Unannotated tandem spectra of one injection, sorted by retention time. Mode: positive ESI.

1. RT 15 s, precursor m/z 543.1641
(112.8731, 72)
(153.9153, 46)
(198.0438, 45)
(199.9973, 53)
(210.0688, 47)
(214.0182, 73)
(215.8414, 50)
(218.9808, 66)
(231.9417, 100)
(234.9720, 52)
(243.9226, 53)
(251.9652, 60)
(253.9752, 48)
(292.9912, 49)
(342.8496, 51)
(365.0339, 51)
(367.0019, 50)
(369.0442, 48)
(378.9492, 49)
(392.4547, 49)
(405.8797, 50)
(408.0635, 72)
(426.0155, 49)
(429.9055, 50)
(434.9123, 60)
(438.7468, 51)
(449.4143, 49)
(449.6506, 50)
(464.9905, 48)
(473.9237, 49)
(478.9838, 61)
(487.5005, 54)
(491.4494, 59)
(491.9392, 48)
(506.9742, 61)
(511.8246, 49)

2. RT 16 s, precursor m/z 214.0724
(85.9667, 62)
(95.0671, 55)
(110.0744, 62)
(114.0899, 58)
(115.0890, 90)
(129.1016, 70)
(152.0318, 55)
(153.0233, 46)
(153.0498, 54)
(156.0491, 62)
(156.1334, 43)
(167.0888, 68)
(171.0113, 52)
(171.0608, 65)
(174.9911, 71)
(175.0110, 25)
(175.0505, 72)
(179.0409, 65)
(179.0595, 96)
(190.9903, 58)
(191.1141, 100)
(195.0907, 55)
(198.0230, 59)
(199.0549, 36)
(208.1640, 61)
(210.0536, 54)
(212.0669, 62)

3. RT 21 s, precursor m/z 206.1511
(95.0630, 29)
(100.0433, 52)
(117.1409, 59)
(118.0992, 58)
(120.1125, 62)
(124.0195, 16)
(130.0531, 56)
(131.0623, 61)
(146.0729, 56)
(147.1427, 46)
(150.8838, 7)
(158.8251, 18)
(159.1287, 6)
(160.0236, 44)
(160.0574, 65)
(166.0855, 100)
(174.0115, 53)
(177.0171, 46)
(177.0436, 42)
(178.8780, 7)
(188.0502, 39)
(188.1310, 45)
(189.0065, 49)
(197.1888, 40)
(204.1290, 48)

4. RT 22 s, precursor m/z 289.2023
(85.0079, 32)
(114.9478, 36)
(115.8993, 41)
(116.0729, 31)
(116.8568, 38)
(130.0595, 31)
(131.0076, 41)
(132.1033, 31)
(140.1089, 31)
(145.0548, 38)
(160.1264, 37)
(160.1400, 45)
(173.1174, 31)
(178.9152, 30)
(183.1700, 32)
(185.1685, 27)
(196.9793, 29)
(197.9328, 36)
(202.0162, 24)
(209.1295, 35)
(211.1139, 27)
(211.1342, 39)
(215.1056, 30)
(217.0069, 46)
(227.0918, 42)
(230.7501, 44)
(233.0503, 38)
(243.0347, 28)
(244.0875, 36)
(255.1292, 31)
(272.1575, 100)
(273.2105, 29)
(275.0491, 41)
(285.0328, 31)
(287.0657, 26)
(287.1230, 30)

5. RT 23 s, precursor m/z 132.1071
(98.0942, 13)
(103.0603, 25)
(104.0598, 26)
(111.0178, 36)
(112.0328, 47)
(116.0723, 56)
(117.0677, 23)
(121.9955, 33)
(130.0512, 100)

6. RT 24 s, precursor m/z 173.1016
(76.9132, 27)
(93.9969, 17)
(101.0370, 3)
(110.0971, 22)
(111.1037, 23)
(112.0055, 12)
(112.0806, 26)
(113.0673, 15)
(120.1081, 28)
(121.0653, 6)
(124.1170, 24)
(126.0578, 22)
(127.0428, 15)
(129.1167, 21)
(130.0550, 23)
(130.1004, 8)
(132.0255, 8)
(136.0249, 22)
(138.1194, 53)
(147.1306, 25)
(148.9442, 25)
(149.0705, 33)
(151.1258, 30)
(153.0969, 22)
(155.0283, 28)
(155.0754, 28)
(155.1101, 21)
(157.1017, 17)
(159.0766, 100)
(159.0918, 38)
(171.0525, 36)

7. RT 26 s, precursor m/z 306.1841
(98.9774, 42)
(102.0557, 49)
(123.8357, 45)
(129.0675, 28)
(131.0032, 37)
(132.1057, 61)
(147.0805, 100)
(155.9392, 14)
(160.1384, 86)
(166.0868, 46)
(167.9952, 36)
(169.0544, 21)
(175.0732, 86)
(196.9767, 35)
(197.2309, 10)
(203.0842, 40)
(206.1386, 48)
(219.1389, 90)
(219.2409, 16)
(220.1346, 31)
(242.1485, 34)
(243.1311, 40)
(250.1883, 34)
(260.7962, 25)
(265.1853, 34)
(267.0617, 61)
(272.1100, 39)
(288.1562, 67)
(288.9100, 40)
(289.1010, 34)
(289.1604, 40)

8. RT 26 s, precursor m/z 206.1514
(84.0985, 48)
(87.1181, 44)
(91.0511, 47)
(97.9919, 33)
(98.0451, 38)
(102.0539, 39)
(113.0569, 41)
(131.9616, 32)
(141.0917, 33)
(145.1029, 48)
(146.0754, 56)
(159.0535, 35)
(159.1163, 37)
(159.1414, 57)
(160.0137, 36)
(162.0669, 34)
(166.0868, 90)
(168.8837, 53)
(186.9603, 50)
(187.0773, 39)
(188.0967, 47)
(188.1358, 100)
(188.1950, 11)
(199.1837, 21)
(204.1349, 25)

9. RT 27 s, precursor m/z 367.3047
(110.0742, 31)
(120.0803, 42)
(124.1104, 33)
(139.0262, 23)
(147.0922, 37)
(160.1337, 100)
(166.0856, 45)
(167.0879, 38)
(176.0257, 22)
(184.8709, 33)
(208.1349, 48)
(211.9999, 30)
(217.8141, 30)
(218.1757, 97)
(219.1745, 66)
(232.1552, 22)
(233.0232, 26)
(235.1088, 50)
(238.1026, 9)
(242.0491, 42)
(247.1068, 28)
(248.9967, 28)
(249.1161, 37)
(305.0443, 16)
(307.1647, 30)
(321.2458, 43)
(322.0703, 27)
(331.1260, 12)
(365.1012, 39)
(365.1291, 70)
(365.1566, 29)
(365.1630, 38)
(365.1925, 25)

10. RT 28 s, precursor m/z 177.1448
(83.0306, 13)
(95.0844, 31)
(97.0622, 39)
(112.9574, 27)
(113.0761, 41)
(115.0888, 20)
(118.0863, 44)
(120.1108, 44)
(129.1161, 39)
(133.0864, 30)
(138.1185, 75)
(141.0916, 29)
(141.1413, 30)
(142.1170, 39)
(143.0176, 32)
(151.1088, 30)
(154.9838, 35)
(157.9961, 13)
(158.1462, 28)
(158.9630, 32)
(159.0750, 100)
(159.1212, 31)
(161.0602, 42)
(161.0878, 27)
(164.0438, 44)
(175.1184, 53)

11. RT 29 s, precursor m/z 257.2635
(122.0989, 38)
(150.0489, 36)
(151.0721, 33)
(166.0867, 42)
(171.1411, 39)
(195.1208, 51)
(199.0881, 54)
(214.9568, 37)
(220.2113, 13)
(225.0303, 35)
(230.1611, 45)
(237.0442, 35)
(237.2223, 49)
(239.1579, 100)
(240.1118, 51)
(240.1581, 34)
(242.1421, 32)
(255.2245, 35)

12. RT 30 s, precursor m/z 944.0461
(118.0798, 77)
(159.1563, 48)
(176.0969, 62)
(181.8661, 8)
(241.0780, 69)
(369.1505, 48)
(499.9290, 66)
(509.9053, 62)
(553.8224, 39)
(558.6943, 57)
(586.8449, 70)
(596.8423, 39)
(607.7726, 100)
(651.0175, 48)
(654.2968, 46)
(716.7866, 43)
(729.7114, 18)
(730.3728, 31)
(746.5858, 56)
(751.0676, 69)
(763.8400, 38)
(767.9817, 38)
(784.6046, 44)
(785.0004, 43)
(801.0168, 48)
(816.4612, 52)
(827.6389, 56)
(827.8393, 56)
(834.4026, 26)
(843.1864, 30)
(846.9294, 20)
(859.1002, 67)
(860.2731, 18)

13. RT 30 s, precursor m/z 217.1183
(113.9643, 28)
(116.0708, 32)
(121.1004, 32)
(124.0261, 42)
(132.1056, 45)
(144.0786, 20)
(146.9980, 25)
(155.0904, 28)
(155.1176, 34)
(157.0869, 22)
(158.9656, 27)
(159.1061, 29)
(168.9172, 31)
(170.8184, 27)
(172.0378, 30)
(173.1295, 25)
(174.9918, 32)
(175.0948, 26)
(176.1186, 100)
(176.9351, 24)
(181.0967, 22)
(184.0978, 21)
(197.1210, 40)
(198.0702, 27)
(199.0123, 30)
(199.0685, 28)
(199.1443, 36)
(199.9652, 27)
(201.0727, 25)
(201.1285, 21)
(201.1799, 24)
(203.0926, 27)
(215.0940, 25)

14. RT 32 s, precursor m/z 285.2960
(101.0050, 42)
(107.0840, 41)
(110.0741, 77)
(111.1206, 68)
(114.0578, 80)
(117.0936, 54)
(121.0390, 57)
(139.9828, 57)
(146.0584, 68)
(164.0667, 64)
(165.1314, 72)
(175.1027, 70)
(193.0857, 49)
(196.1228, 68)
(197.0547, 67)
(209.1149, 72)
(219.0639, 59)
(223.9837, 61)
(230.1400, 64)
(237.1238, 65)
(240.1704, 57)
(242.1421, 59)
(243.2365, 64)
(248.1086, 49)
(248.2372, 52)
(254.7478, 81)
(258.2473, 61)
(265.1397, 49)
(266.0705, 49)
(266.1387, 52)
(266.2458, 49)
(268.1325, 59)
(269.1535, 52)
(283.1492, 100)

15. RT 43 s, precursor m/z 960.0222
(156.0733, 55)
(170.8730, 48)
(205.0911, 60)
(206.0994, 62)
(227.0828, 50)
(334.8260, 31)
(392.7992, 59)
(425.3759, 9)
(434.9307, 88)
(460.7355, 78)
(509.9096, 76)
(523.7580, 90)
(553.0591, 40)
(588.9195, 86)
(654.2711, 34)
(654.3983, 29)
(676.4720, 64)
(686.2431, 34)
(689.2910, 28)
(743.3591, 100)
(750.6475, 43)
(754.0045, 52)
(763.9167, 55)
(768.7813, 69)
(782.0032, 86)
(789.7971, 19)
(816.3927, 62)
(904.0743, 53)
(944.5729, 47)
(946.2618, 22)
(949.9997, 66)
(957.8056, 53)
(957.9966, 34)

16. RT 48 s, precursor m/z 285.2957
(103.0210, 83)
(117.0849, 59)
(122.0769, 15)
(126.9980, 48)
(128.0723, 71)
(136.0714, 58)
(148.1463, 50)
(168.1525, 70)
(169.1190, 55)
(169.9611, 56)
(179.0537, 58)
(192.9862, 94)
(193.9938, 47)
(194.9790, 80)
(195.1764, 61)
(203.0216, 33)
(210.0916, 61)
(215.1290, 80)
(223.0554, 67)
(223.0780, 80)
(224.2757, 62)
(225.0721, 50)
(226.0046, 42)
(226.0644, 44)
(233.9840, 100)
(237.2157, 58)
(237.8015, 20)
(244.9776, 94)
(249.2321, 35)
(251.1176, 55)
(257.2505, 47)
(265.2045, 23)
(265.2466, 52)
(266.2946, 48)
(267.1168, 71)
(268.9641, 61)

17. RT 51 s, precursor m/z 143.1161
(87.0884, 88)
(95.0533, 60)
(125.0967, 100)
(141.0914, 67)

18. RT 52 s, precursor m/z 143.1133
(107.0860, 67)
(113.9409, 91)
(115.0567, 100)
(117.0570, 61)
(143.1128, 65)

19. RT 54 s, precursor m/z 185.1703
(95.9381, 38)
(97.9701, 36)
(112.9520, 37)
(115.0524, 42)
(118.0673, 88)
(126.9688, 56)
(137.0504, 23)
(140.0464, 45)
(141.0892, 40)
(142.9605, 45)
(143.0795, 49)
(145.0620, 29)
(145.1028, 40)
(146.0635, 68)
(148.9102, 54)
(154.0648, 43)
(165.0854, 32)
(166.0610, 45)
(169.1293, 41)
(181.1476, 37)
(183.1018, 100)
(183.1064, 63)
(183.2266, 7)

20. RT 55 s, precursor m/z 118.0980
(90.0474, 100)
(105.5716, 75)

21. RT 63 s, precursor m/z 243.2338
(109.0682, 49)
(133.0681, 43)
(163.9930, 17)
(177.9771, 65)
(180.1874, 25)
(183.1002, 100)
(197.0773, 33)
(205.2025, 38)
(209.1553, 46)
(223.2013, 38)
(229.1239, 46)

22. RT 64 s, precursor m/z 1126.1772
(146.0608, 28)
(159.0910, 21)
(188.0705, 28)
(189.0835, 40)
(205.0990, 100)
(205.7700, 12)
(235.0842, 33)
(260.0060, 18)
(297.1604, 27)
(335.1065, 36)
(413.1399, 31)
(565.9380, 21)
(571.9426, 16)
(627.8396, 16)
(776.6644, 20)
(785.8702, 25)
(789.9935, 22)
(795.0630, 10)
(796.0453, 27)
(798.0904, 12)
(833.4081, 29)
(835.7193, 23)
(887.7117, 27)
(906.9427, 31)
(921.9874, 44)
(922.0391, 21)
(923.0098, 18)
(926.9433, 18)
(928.7982, 10)
(932.9635, 21)
(997.3835, 14)
(1008.5894, 25)
(1010.7963, 24)
(1013.3033, 21)
(1015.5218, 18)
(1044.8329, 27)

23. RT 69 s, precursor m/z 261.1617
(99.9935, 49)
(130.0518, 83)
(131.9981, 76)
(132.1059, 61)
(133.1024, 74)
(143.1151, 51)
(144.0833, 53)
(156.0683, 66)
(171.2165, 47)
(174.9947, 56)
(180.8958, 71)
(182.7985, 70)
(200.9908, 63)
(201.1502, 49)
(207.1425, 59)
(209.0228, 47)
(209.1408, 80)
(212.9947, 61)
(216.0318, 54)
(218.1312, 57)
(218.9549, 76)
(219.0227, 54)
(220.9915, 80)
(221.0388, 56)
(221.0980, 69)
(223.0494, 70)
(226.9509, 49)
(228.1727, 64)
(237.0257, 57)
(238.0317, 76)
(243.1899, 56)
(244.1156, 100)
(245.1209, 54)
(246.0815, 89)
(247.0846, 51)
(259.1078, 57)

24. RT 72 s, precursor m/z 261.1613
(92.0525, 32)
(92.1040, 34)
(113.0567, 25)
(121.0258, 33)
(127.0764, 38)
(132.1033, 100)
(134.1513, 16)
(148.0620, 36)
(148.9902, 44)
(151.0744, 32)
(162.9901, 38)
(176.2209, 33)
(186.9790, 32)
(187.0471, 41)
(187.0770, 40)
(187.9218, 25)
(198.1110, 68)
(200.2437, 33)
(207.1440, 66)
(219.0284, 26)
(220.0841, 21)
(220.9352, 47)
(221.0476, 39)
(227.1576, 27)
(227.9201, 18)
(229.1235, 50)
(241.1118, 25)
(242.1450, 31)
(243.1555, 38)
(244.1159, 73)
(247.0750, 19)
(253.1428, 9)
(259.0600, 36)

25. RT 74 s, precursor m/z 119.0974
(92.2914, 14)
(99.0545, 100)

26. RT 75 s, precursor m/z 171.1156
(86.9621, 15)
(114.0896, 60)
(119.0332, 100)
(119.0592, 18)
(155.0680, 76)
(155.1023, 69)
(169.0414, 75)
(169.0879, 65)

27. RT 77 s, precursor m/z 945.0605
(252.0299, 68)
(264.1233, 56)
(264.2494, 10)
(351.0180, 88)
(396.9636, 72)
(663.3688, 100)
(712.8282, 78)
(717.8420, 42)
(734.9193, 40)
(735.0433, 64)
(739.3985, 86)
(749.9883, 36)
(839.0599, 48)
(846.4200, 94)
(926.7014, 52)

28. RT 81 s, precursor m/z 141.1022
(113.9644, 78)
(116.9623, 24)
(121.0392, 62)
(121.0567, 60)
(121.9737, 66)
(124.9722, 81)
(125.0967, 69)
(138.0261, 66)
(139.0521, 79)
(139.0709, 83)
(139.1108, 100)

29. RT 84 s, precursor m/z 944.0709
(240.0257, 52)
(316.8948, 79)
(346.1786, 10)
(581.0264, 42)
(594.0019, 83)
(637.9784, 46)
(642.9291, 100)
(647.0532, 54)
(778.7697, 42)
(829.9597, 48)
(840.7962, 40)
(856.9963, 42)
(876.9304, 50)
(919.5428, 73)
(927.6713, 13)

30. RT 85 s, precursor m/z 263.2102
(87.1143, 12)
(94.9078, 3)
(128.9883, 30)
(132.1033, 36)
(157.0843, 25)
(199.0151, 34)
(201.2024, 19)
(205.0171, 28)
(219.0227, 24)
(219.0580, 21)
(219.7478, 27)
(219.9750, 28)
(221.1217, 7)
(235.2001, 14)
(237.0227, 26)
(244.9901, 21)
(245.0983, 60)
(246.3095, 3)
(250.2636, 26)
(252.2288, 12)
(261.0113, 21)
(261.1349, 23)
(261.1408, 100)
(261.1946, 29)

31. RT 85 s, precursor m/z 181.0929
(79.8928, 66)
(100.9330, 77)
(115.1378, 71)
(120.1125, 71)
(123.0484, 74)
(124.0527, 56)
(133.0726, 55)
(135.0472, 100)
(139.0379, 65)
(140.9663, 60)
(145.9286, 19)
(146.0580, 81)
(151.0672, 76)
(165.0944, 66)
(179.1150, 55)

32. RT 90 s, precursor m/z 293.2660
(98.1022, 43)
(102.0880, 46)
(120.0777, 31)
(121.8759, 5)
(123.0463, 51)
(124.0063, 51)
(132.0508, 46)
(133.0681, 39)
(136.0715, 43)
(139.0427, 100)
(139.0849, 41)
(140.0371, 44)
(160.1356, 50)
(161.1327, 40)
(177.0146, 53)
(179.0645, 56)
(181.0834, 30)
(182.0837, 42)
(183.0898, 43)
(186.9304, 38)
(188.0694, 40)
(207.0597, 45)
(212.9978, 18)
(230.1311, 30)
(237.1179, 52)
(247.0974, 10)
(273.2141, 79)
(291.0891, 31)
(291.1910, 24)

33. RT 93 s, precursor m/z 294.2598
(99.0446, 29)
(104.0964, 40)
(111.9381, 28)
(112.1129, 36)
(126.1002, 23)
(133.1047, 21)
(139.0331, 9)
(140.0392, 35)
(142.1213, 42)
(142.9414, 17)
(145.8300, 27)
(160.1339, 100)
(162.0667, 26)
(163.1401, 27)
(165.0469, 8)
(165.0904, 30)
(172.8034, 23)
(177.0753, 23)
(201.1008, 37)
(205.1025, 25)
(209.0746, 33)
(231.0676, 18)
(231.1009, 19)
(235.0933, 28)
(237.1237, 19)
(240.0531, 33)
(247.1127, 31)
(251.1742, 10)
(275.2174, 37)
(277.2107, 27)
(279.1735, 28)
(292.2137, 25)

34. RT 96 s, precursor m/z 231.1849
(105.0304, 42)
(128.9452, 9)
(132.0986, 43)
(143.9472, 34)
(146.8290, 13)
(151.0402, 43)
(169.0801, 61)
(185.1630, 46)
(189.9601, 34)
(190.9704, 41)
(209.0573, 14)
(215.0880, 51)
(229.0332, 39)
(229.0861, 100)
(229.1356, 25)

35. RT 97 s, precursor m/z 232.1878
(111.9655, 36)
(134.9640, 53)
(144.0022, 41)
(144.9589, 32)
(151.8190, 44)
(156.0708, 35)
(158.9606, 40)
(179.1416, 40)
(185.0115, 40)
(188.9929, 53)
(190.9679, 100)
(191.9622, 39)
(195.0847, 38)
(196.1200, 55)
(203.9215, 28)

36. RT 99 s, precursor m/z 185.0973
(113.9622, 51)
(123.0419, 45)
(123.0904, 56)
(125.0601, 42)
(125.9892, 52)
(127.0766, 54)
(128.9848, 41)
(141.9605, 39)
(145.9575, 49)
(146.9739, 11)
(147.0004, 45)
(151.0085, 38)
(156.1355, 34)
(157.0345, 52)
(158.0036, 54)
(163.9419, 46)
(165.0880, 72)
(167.1039, 34)
(169.0854, 63)
(183.1058, 100)

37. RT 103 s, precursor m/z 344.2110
(105.0243, 13)
(129.0697, 23)
(151.0898, 40)
(163.0741, 100)
(178.9819, 25)
(181.2279, 25)
(211.1776, 55)
(256.0103, 26)
(271.0833, 28)
(282.2845, 25)
(286.2808, 16)
(287.0928, 25)
(302.8167, 4)

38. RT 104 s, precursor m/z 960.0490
(153.0229, 10)
(475.1220, 96)
(551.8618, 96)
(580.2013, 71)
(601.0845, 81)
(647.6199, 56)
(657.0179, 54)
(675.3495, 56)
(717.8846, 89)
(737.1489, 25)
(744.7490, 42)
(754.1906, 67)
(769.5046, 79)
(769.8524, 87)
(855.9766, 100)
(867.1979, 60)
(880.9005, 69)
(881.7631, 52)
(958.0005, 63)

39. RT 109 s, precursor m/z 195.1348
(105.9790, 5)
(133.0842, 39)
(136.0813, 46)
(146.9330, 39)
(149.1315, 53)
(154.9801, 42)
(174.1115, 49)
(174.9949, 100)
(177.0146, 30)
(178.9346, 31)
(179.1125, 39)

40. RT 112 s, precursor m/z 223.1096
(89.9831, 53)
(111.9655, 47)
(111.9802, 39)
(116.9794, 43)
(122.0461, 50)
(128.9815, 67)
(141.9533, 69)
(142.9533, 54)
(143.9520, 53)
(147.0607, 39)
(149.0292, 60)
(149.1070, 71)
(150.0928, 63)
(159.9028, 43)
(161.0095, 46)
(168.0905, 84)
(174.9868, 51)
(176.0573, 44)
(177.0501, 56)
(182.9788, 54)
(183.1215, 54)
(184.9655, 66)
(185.1956, 70)
(187.0880, 61)
(187.1425, 91)
(188.1075, 53)
(193.0857, 47)
(194.0714, 81)
(194.1296, 70)
(199.2397, 67)
(200.9682, 47)
(205.0398, 63)
(205.0843, 100)
(205.1196, 64)
(206.0813, 59)
(207.0509, 53)

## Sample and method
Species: Homo sapiens
MS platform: maXis
Extract: ethanol-water (1:1)
Method: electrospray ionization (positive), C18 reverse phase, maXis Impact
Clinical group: healthy
Material: skin swab
Dataset: 3D molecular analysis of skin surface -man -Woman. MS/MS Data
Accession: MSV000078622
